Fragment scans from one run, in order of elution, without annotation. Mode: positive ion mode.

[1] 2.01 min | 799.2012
dominant: [426.1007,185.0421]
major: [231.0476]
minor: [427.1040,396.0903,203.0526,191.0552,186.0454]
trace: [495.0836,232.0510]

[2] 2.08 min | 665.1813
dominant: [162.0551]
major: [208.0606,190.0499]
minor: [334.0927,316.0870,270.0756,163.0586,127.0391,109.0285]
trace: [191.0538,85.0285,81.0337]

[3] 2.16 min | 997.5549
dominant: [493.2809]
major: [494.2839]
minor: [505.2808,464.2543,265.0858,229.2023,155.1180]
trace: [450.2376,251.0710]

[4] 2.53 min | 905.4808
dominant: [468.2492,438.2387,292.2014,204.1020,147.0440]
major: [469.2520,439.2419,322.2122,275.1743,234.1124,177.0547]
minor: [293.2046,274.1911,221.1285]

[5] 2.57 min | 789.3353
dominant: [147.0441]
major: [204.1021,162.0551]
minor: [789.3350,438.2389,292.2015,274.1910,205.1054,203.1179,190.0499,148.0475,119.0492]
trace: [643.2977,275.1727]

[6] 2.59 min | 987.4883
dominant: [520.2419,490.2313]
major: [521.2451,491.2345]

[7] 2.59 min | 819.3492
dominant: [177.0547,162.0550,147.0441]
major: [819.3452,468.2495,234.1124,207.0655,204.1021,190.0500]
minor: [520.2429,469.2524,322.2120,292.2005,145.0284]

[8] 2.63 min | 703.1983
dominant: [162.0550]
major: [190.0499]
minor: [334.0918,316.0813,270.0758,208.0605,163.0585,127.0390,109.0285]
trace: [191.0534]

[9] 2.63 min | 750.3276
dominant: [204.1021,177.0548,147.0441]
major: [750.3239,162.0550,145.0285,121.0285]
minor: [468.2495,292.2014,274.1910,203.1180,190.0499,178.0579,151.0391]

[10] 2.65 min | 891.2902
dominant: [147.0440]
major: [891.2883,207.0655,204.1024,177.0547,162.0547]
minor: [603.2108,203.1195,190.0512,175.0413,127.0403,121.0296,119.0505,109.0295]

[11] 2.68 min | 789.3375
dominant: [204.1021,147.0441,146.0601]
major: [789.3309,174.0551,163.0391,162.0550]
minor: [643.2963,454.2343,292.2066,220.0972,207.0683,203.1178,109.0297]

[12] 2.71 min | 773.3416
dominant: [147.0441]
major: [204.1021]
minor: [773.3399,627.3035,438.2387,292.2016,274.1910,205.1054,203.1179,174.0551,148.0475,146.0602,119.0493]
trace: [275.1732]

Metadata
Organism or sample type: Zea mays with Bacillus subtilis
Instrument: Q-Exactive
Preparation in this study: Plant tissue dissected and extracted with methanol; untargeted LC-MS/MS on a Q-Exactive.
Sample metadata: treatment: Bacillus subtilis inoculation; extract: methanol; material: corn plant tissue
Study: Corn-Bacillus Interaction V
